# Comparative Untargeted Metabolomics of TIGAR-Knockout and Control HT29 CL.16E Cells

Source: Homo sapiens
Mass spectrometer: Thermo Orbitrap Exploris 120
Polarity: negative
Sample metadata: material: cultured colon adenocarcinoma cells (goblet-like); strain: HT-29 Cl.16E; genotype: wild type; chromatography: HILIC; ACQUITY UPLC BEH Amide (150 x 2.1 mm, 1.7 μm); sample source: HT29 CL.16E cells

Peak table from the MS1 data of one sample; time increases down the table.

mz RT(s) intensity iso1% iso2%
172.040 129 5.7e5 - -
476.278 130 1.2e6 26 -
740.501 130 5.9e5 47 -
526.258 132 2.9e6 - -
738.485 132 1.7e6 - -
739.488 134 6.7e5 - -
206.021 134 4.8e5 - -
513.320 135 5.8e5 33 -
96.960 135 8.8e5 - -
527.261 135 8.6e5 - -
694.001 138 8.6e5 21 -
230.024 138 4.7e5 - -
785.003 138 6.7e5 42 -
119.976 139 6.2e6 - -
94.981 139 1.2e6 - -
504.273 139 6.7e5 28 -
177.040 139 1.6e6 9 -
75.009 139 1.0e6 - -
746.513 140 7.9e5 - -
279.029 140 5.4e5 - -
183.007 141 4.2e6 6 34
115.040 141 3.0e6 - -
240.028 141 2.6e6 - -
242.025 141 9.2e5 - -
332.059 144 1.4e6 16 40
748.529 144 5.1e5 - -
109.942 144 5.0e5 - -
87.009 144 2.8e6 - -
80.965 146 3.9e6 - -
982.676 146 5.3e5 - -
720.497 146 9.4e5 49 -
722.514 146 6.9e5 48 -
287.086 148 6.3e5 - -
692.670 148 4.8e5 - -
243.096 149 1.9e6 16 -
201.067 149 6.2e5 - -
238.012 149 1.2e6 - -
139.938 149 5.1e5 - -
874.007 150 7.4e5 - -
835.343 150 5.7e5 41 -
478.257 152 1.5e6 - -
137.987 152 1.3e6 - -
157.077 152 5.1e5 - -
195.008 152 7.7e5 - -
116.935 153 2.0e6 - -
167.837 153 1.3e6 - -
158.871 153 7.5e5 - -
123.902 153 2.6e6 - -
981.345 153 9.6e5 24 -
114.936 154 4.4e6 - -
838.006 154 1.9e6 - -
125.900 154 1.1e6 - -
980.679 154 8.8e5 - -
978.682 154 8.6e5 - -
783.006 154 6.2e5 - -
70.946 154 1.4e6 - -
872.010 154 7.8e5 - -
766.004 154 5.5e5 - -
872.676 155 8.7e5 28 -
979.348 155 1.0e6 29 -
125.899 155 7.0e5 - -
89.970 155 6.9e5 - -
125.946 155 4.8e5 - -
169.834 155 1.1e6 - -
943.014 156 7.0e5 - -
142.973 156 1.3e6 - -
231.028 156 1.2e6 - -
149.987 156 5.7e5 - -
140.976 157 1.3e6 - -
87.973 157 9.0e5 - -
838.505 157 6.6e5 - -
498.990 157 6.0e5 - -
213.017 157 5.7e6 - -
840.669 158 5.2e5 - -
836.009 159 1.3e6 - -
836.508 159 6.0e5 - -
214.030 159 1.2e6 - -
875.338 159 5.5e5 - -
1016.015 159 5.0e5 - -
732.000 159 4.9e5 - -
946.509 159 4.8e5 - -
72.943 159 9.6e5 - -
874.673 159 7.0e5 - -
838.672 159 1.1e6 - -
980.013 159 9.9e5 - -
783.671 160 5.9e5 - -
871.344 160 5.3e5 - -
689.996 160 5.7e5 - -
92.928 160 3.6e6 - -
945.011 161 1.0e6 - -
144.970 161 4.8e5 - -
242.176 161 1.7e6 14 -
784.337 161 6.6e5 - -
926.345 161 4.9e5 - -
116.035 161 5.0e5 - -
176.056 162 9.3e5 - -
149.024 162 2.1e6 - -
982.011 162 7.5e5 - -
765.338 162 5.3e5 - -
121.030 162 5.3e5 - -
195.976 162 9.2e5 - -
837.507 162 7.3e5 - -
839.504 162 5.2e5 - -
700.529 162 4.8e5 - -
695.998 162 9.7e5 - -
839.337 162 8.7e5 - -
945.510 162 8.3e5 - -
943.513 163 7.2e5 - -
977.351 163 4.8e5 - -
305.097 163 1.0e6 - -
837.008 163 9.4e5 - -
273.128 163 1.0e6 19 -
742.540 164 5.9e5 49 -
942.015 164 5.3e5 - -
766.669 164 4.8e5 - -
193.979 164 6.5e5 - -
497.659 164 5.0e5 - -
498.325 164 4.8e5 - -
694.667 164 1.0e6 - -
696.664 164 7.3e5 - -
836.675 165 1.0e6 - -
94.981 165 4.1e6 - -
124.972 165 1.7e6 - -
714.508 165 6.6e5 58 -
839.005 166 8.2e5 - -
697.330 166 5.0e5 - -
689.996 167 2.7e6 31 48
687.999 167 2.0e6 30 -
79.957 167 1.6e6 - -
123.979 167 8.1e5 - -
140.986 168 2.9e6 - -
946.010 168 9.1e5 - -
212.033 168 3.2e6 - -
944.012 168 1.5e6 62 -
837.340 168 1.3e6 - -
947.008 169 5.0e5 - -
978.016 169 5.6e5 - -
873.342 169 8.6e5 - -
693.336 170 7.4e5 - -
840.003 171 9.8e5 - -
695.333 171 1.1e6 - -
242.176 172 1.1e6 - -
944.678 172 5.4e5 - -
730.003 172 5.3e5 - -
112.988 172 9.4e5 - -
305.097 175 8.0e5 - -
840.532 175 7.6e5 - -
842.549 176 5.3e5 - -
135.945 176 5.3e6 - -
814.516 176 5.7e5 53 -
200.050 177 7.0e5 - -
820.563 177 5.3e6 46 33
818.548 177 1.3e6 57 -
816.533 177 5.6e5 58 -
806.547 178 8.6e5 51 23
167.837 178 6.8e5 - -
750.521 178 5.2e5 42 -
252.043 178 4.7e5 - -
129.031 179 2.8e6 - -
778.552 179 9.5e5 49 -
398.104 179 1.5e6 - -
780.568 179 9.8e5 51 -
371.104 179 7.2e5 - -
88.060 179 5.9e5 - -
400.101 179 5.0e5 - -
100.004 179 1.3e6 - -
790.516 179 9.2e5 54 -
228.028 180 1.2e6 - -
183.007 180 1.0e6 - -
212.068 180 4.7e5 - -
752.537 180 1.9e6 43 32
780.532 180 9.6e5 50 40
778.516 180 7.0e5 48 18
129.031 180 4.7e6 5 -
201.052 180 5.2e5 - -
342.078 180 5.2e5 - -
246.073 180 4.3e6 - -
101.036 180 1.1e6 - -
764.500 181 3.9e6 40 20
85.169 181 6.6e5 - -
156.041 181 6.4e5 - -
173.057 181 4.8e5 - -
129.031 181 4.0e6 5 -
119.035 181 8.7e5 - -
167.837 181 8.1e5 - -
684.401 181 7.8e5 - -
752.501 182 7.3e5 45 39
738.485 183 3.3e6 52 31
740.500 183 1.6e6 51 33
158.912 184 9.6e5 - -
160.911 184 8.0e5 - -
177.040 184 1.0e6 - -
129.019 184 5.1e5 - -
178.843 184 5.0e5 - -
288.047 185 2.7e6 10 -
712.469 185 7.9e5 41 31
225.052 185 5.9e5 - -
167.837 185 5.7e5 - -
409.074 186 1.5e6 20 36
445.051 186 9.6e5 17 57
553.307 186 9.4e5 32 -
556.306 187 1.6e6 31 -
226.028 187 4.8e6 12 34
232.925 187 9.2e5 - -
329.191 187 6.9e5 19 -
412.074 187 6.2e5 - -
167.837 188 6.7e5 - -
167.837 189 5.6e5 - -
208.935 189 5.1e5 - -
240.043 190 1.4e6 - -
288.030 190 6.3e5 - -
115.010 190 6.1e5 - -
224.068 191 6.1e6 11 -
287.063 191 3.8e6 11 -
87.009 191 1.2e6 - -
180.078 191 1.1e6 - -
323.040 191 8.3e5 - -
584.313 191 2.6e6 30 34
307.112 191 7.1e5 20 -
168.989 191 2.1e6 - -
710.417 192 6.6e5 47 32
552.273 192 4.9e6 34 -
384.971 192 3.0e6 - -
554.289 192 1.8e6 29 -
236.093 192 6.3e5 - -
530.289 192 9.8e5 24 -
684.401 193 1.7e6 42 34
80.965 193 8.1e5 - -
506.289 193 5.7e6 25 4
558.297 193 1.2e6 30 30
682.386 193 4.7e5 35 35
526.258 194 5.8e6 28 -
436.283 194 1.5e6 - -
504.273 194 1.3e6 27 -
909.550 195 4.9e5 60 -
556.281 195 2.7e6 29 30
885.550 195 1.1e6 52 -
115.010 195 6.2e5 - -
287.046 195 5.0e5 - -
883.534 196 7.1e5 54 -
881.519 196 6.2e5 58 -
478.257 196 3.9e6 24 3
202.108 196 6.7e5 - -
857.519 196 4.9e5 50 -
863.565 197 1.7e6 51 15
861.550 197 9.5e5 55 -
530.266 197 7.4e5 31 33
584.313 197 3.6e6 28 31
835.534 198 2.5e6 48 12
833.519 198 8.9e5 52 -
786.529 198 7.3e5 39 -
807.503 198 1.1e6 50 15
788.545 198 8.6e5 49 14
167.837 198 5.0e5 - -
558.297 199 1.4e6 29 32
760.514 199 1.1e6 48 14
758.498 199 4.9e5 52 -
225.052 199 1.9e6 11 -
298.050 199 8.3e5 14 -
284.035 199 3.7e6 12 5
556.281 199 3.0e6 26 30
320.011 199 7.7e5 11 36
530.266 201 7.5e5 27 36
192.067 201 9.2e5 13 -
737.537 202 1.8e6 48 31
735.521 202 6.3e5 45 26
74.025 202 4.9e5 - -
168.034 202 5.1e5 - -
283.051 202 1.5e6 12 -
224.068 202 2.1e6 10 -
98.025 203 3.5e6 4 -
464.314 203 1.3e6 23 -
285.126 204 3.8e6 17 -
689.996 204 7.8e5 29 41
687.999 204 6.0e5 30 -
462.299 204 6.3e5 23 -
290.063 204 4.9e5 - -
524.278 205 1.3e6 30 -
526.294 205 5.5e5 29 -
500.278 205 2.0e6 28 -
436.283 205 3.6e6 23 3
725.388 206 5.5e5 42 -
498.262 206 1.7e6 29 -
300.066 206 4.7e5 - -
485.092 207 3.1e6 20 9
486.076 207 1.1e6 16 -
450.262 208 1.4e6 24 -
480.309 208 9.4e5 22 -
478.294 208 2.5e6 28 -
190.054 208 9.3e5 - -
560.330 208 6.2e5 - -
556.318 208 3.8e6 28 32
305.038 209 8.8e5 - -
176.039 209 7.6e5 - -
452.278 209 8.8e5 24 -
272.071 209 7.0e5 - -
273.128 209 4.8e6 13 6
208.065 210 3.1e6 9 5
558.333 210 1.7e6 32 -
160.007 210 1.3e6 - -
530.302 211 5.6e6 - -
248.035 211 1.2e6 - -
275.104 211 2.9e6 16 -
117.019 211 1.4e6 - -
777.449 211 9.8e5 - -
195.033 211 4.1e6 - -
128.035 211 3.4e6 - -
751.434 211 2.2e6 41 -
528.286 211 1.4e6 35 36
296.089 211 1.4e6 - -
331.061 211 1.4e6 - -
187.061 211 1.3e6 - -
407.220 211 1.0e6 - -
178.062 211 9.9e5 - -
240.099 211 9.2e5 - -
293.001 211 8.9e5 - -
287.143 211 8.1e5 - -
435.251 211 7.6e5 - -
458.203 211 6.5e5 - -
749.417 211 6.1e5 - -
158.028 211 5.8e5 - -
123.056 211 5.2e5 - -
341.011 212 6.4e6 - -
491.091 212 5.7e6 22 -
524.299 212 5.7e6 35 12
187.042 212 5.6e6 - -
522.284 212 5.5e6 25 -
342.016 212 5.3e6 - -
149.036 212 4.7e6 - -
227.104 212 4.6e6 - -
290.028 212 4.6e6 - -
254.024 212 4.6e6 - -
275.034 212 4.4e6 - -
113.036 212 4.3e6 - -
190.037 212 4.2e6 - -
100.004 212 4.2e6 - -
105.997 212 4.0e6 - -
457.097 212 3.9e6 - -
242.103 212 3.6e6 - -
99.009 212 3.5e6 - -
341.032 212 3.2e6 - -
160.062 212 3.0e6 - -
482.092 212 2.9e6 - -
183.077 212 2.9e6 - -
312.157 212 2.8e6 - -
240.063 212 2.8e6 - -
239.034 212 2.8e6 - -
111.020 212 2.6e6 - -
190.072 212 2.5e6 - -
571.289 212 2.5e6 23 -
532.299 212 2.4e6 - -
146.046 212 2.3e6 - -
287.046 212 2.3e6 - -
274.014 212 2.1e6 - -
144.030 212 2.1e6 - -
185.057 212 1.9e6 - -
74.025 212 1.9e6 - -
531.305 212 1.8e6 - -
116.035 212 1.8e6 - -
181.062 212 1.8e6 - -
569.273 212 1.8e6 - -
531.097 212 1.8e6 - -
298.141 212 1.8e6 - -
229.083 212 1.8e6 - -
137.072 212 1.7e6 - -
137.036 212 1.6e6 - -
194.046 212 1.5e6 - -
494.252 212 1.5e6 - -
167.046 212 1.5e6 - -
139.051 212 1.5e6 - -
114.020 212 1.4e6 - -
251.034 212 1.4e6 - -
458.081 212 1.4e6 - -
292.017 212 1.4e6 - -
276.030 212 1.4e6 - -
366.053 212 1.4e6 - -
143.046 212 1.3e6 - -
222.052 212 1.3e6 - -
322.027 212 1.3e6 - -
372.156 212 1.3e6 - -
400.197 212 1.3e6 - -
333.076 212 1.3e6 - -
134.865 212 1.3e6 - -
483.076 212 1.2e6 - -
155.046 212 1.2e6 - -
183.041 212 1.2e6 - -
169.025 212 1.2e6 - -
294.032 212 1.2e6 - -
166.062 212 1.1e6 - -
155.083 212 1.1e6 - -
151.051 212 1.1e6 - -
209.057 212 1.1e6 - -
110.036 212 1.1e6 - -
97.041 212 1.1e6 - -
621.304 212 1.1e6 - -
215.104 212 1.1e6 - -
290.045 212 1.0e6 - -
186.077 212 1.0e6 - -
496.268 212 1.0e6 - -
167.837 212 1.0e6 - -
